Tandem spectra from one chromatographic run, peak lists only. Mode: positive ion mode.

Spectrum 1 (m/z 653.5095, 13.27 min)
[121.1012 ... 10.3, 137.1358 ... 10.3, 289.1864 ... 8.2, 317.2068 ... 7.8, 557.0938 ... 8.0, 650.4460 ... 8.2, 650.4857 ... 31.1, 650.5344 ... 10.9, 651.4903 ... 50.3, 653.5103 ... 100.0]

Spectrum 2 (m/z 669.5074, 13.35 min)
[123.1218 ... 1.8, 135.1200 ... 1.8, 247.1784 ... 1.7, 275.1586 ... 2.2, 529.4922 ... 1.7, 632.5623 ... 2.3, 637.5157 ... 1.7, 657.8808 ... 1.9, 667.5125 ... 3.2, 669.5062 ... 100.0]

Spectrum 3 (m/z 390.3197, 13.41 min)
[105.0454 ... 4.0, 106.0666 ... 100.0, 107.0684 ... 12.9, 108.0710 ... 5.5, 355.2614 ... 4.6]

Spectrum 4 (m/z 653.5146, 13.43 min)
[273.1791 ... 6.5, 303.2013 ... 5.5, 317.2092 ... 9.2, 346.2461 ... 19.0, 350.2848 ... 6.2, 396.3120 ... 6.8, 650.4838 ... 7.3, 651.3942 ... 5.4, 651.4943 ... 43.6, 653.5109 ... 100.0]

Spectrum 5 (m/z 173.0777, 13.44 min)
[116.0732 ... 14.8, 133.9939 ... 7.9, 173.0784 ... 100.0]

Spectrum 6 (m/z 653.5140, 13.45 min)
[187.1148 ... 5.4, 261.1784 ... 4.9, 344.2336 ... 10.4, 345.2427 ... 7.2, 346.2471 ... 24.1, 347.2623 ... 6.5, 650.5385 ... 5.0, 651.4977 ... 59.0, 651.5729 ... 6.7, 653.5131 ... 100.0]

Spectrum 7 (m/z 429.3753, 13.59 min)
[163.1129 ... 12.1, 165.0920 ... 100.0, 166.0962 ... 9.1, 177.0881 ... 12.1, 187.1458 ... 5.3, 201.1299 ... 8.5, 241.0678 ... 5.7, 374.2287 ... 6.4, 427.2990 ... 7.6, 429.3773 ... 96.3]

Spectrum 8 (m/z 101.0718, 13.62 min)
[100.1092 ... 6.7, 101.0729 ... 100.0]

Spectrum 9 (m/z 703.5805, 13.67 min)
[184.0737 ... 100.0, 185.0747 ... 5.6, 632.4779 ... 4.9, 700.4536 ... 4.2, 700.5505 ... 6.7, 701.5144 ... 28.7, 701.5798 ... 5.6, 703.5798 ... 44.5]

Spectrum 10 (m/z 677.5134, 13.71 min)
[305.2428 ... 4.4, 346.2497 ... 7.9, 533.4927 ... 4.5, 538.5002 ... 4.7, 673.5222 ... 4.5, 674.4466 ... 4.2, 674.5441 ... 32.0, 675.4534 ... 4.1, 675.5540 ... 19.4, 677.5096 ... 100.0]

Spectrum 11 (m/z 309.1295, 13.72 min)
[109.1017 ... 21.5, 123.1214 ... 13.8, 128.9938 ... 11.7, 131.0866 ... 10.9, 137.1294 ... 11.3, 187.1492 ... 9.7, 237.1776 ... 9.7, 287.0696 ... 11.7, 307.2642 ... 16.6, 309.1322 ... 100.0]

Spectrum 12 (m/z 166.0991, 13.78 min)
[124.0886 ... 38.2, 125.0682 ... 5.5, 125.9720 ... 9.8, 166.0973 ... 100.0]

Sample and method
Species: Mus musculus
Mass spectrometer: maXis
Preparation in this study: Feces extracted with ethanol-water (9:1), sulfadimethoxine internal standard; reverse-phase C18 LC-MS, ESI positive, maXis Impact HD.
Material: feces
Extract: ethanol-water (9:1)
Treatment: high-fat diet
Strain: C57Bl/6
Health: NASH, obesity, HCC
Antibiotics: none
Genotype: wild type
Time: 11 months
Method: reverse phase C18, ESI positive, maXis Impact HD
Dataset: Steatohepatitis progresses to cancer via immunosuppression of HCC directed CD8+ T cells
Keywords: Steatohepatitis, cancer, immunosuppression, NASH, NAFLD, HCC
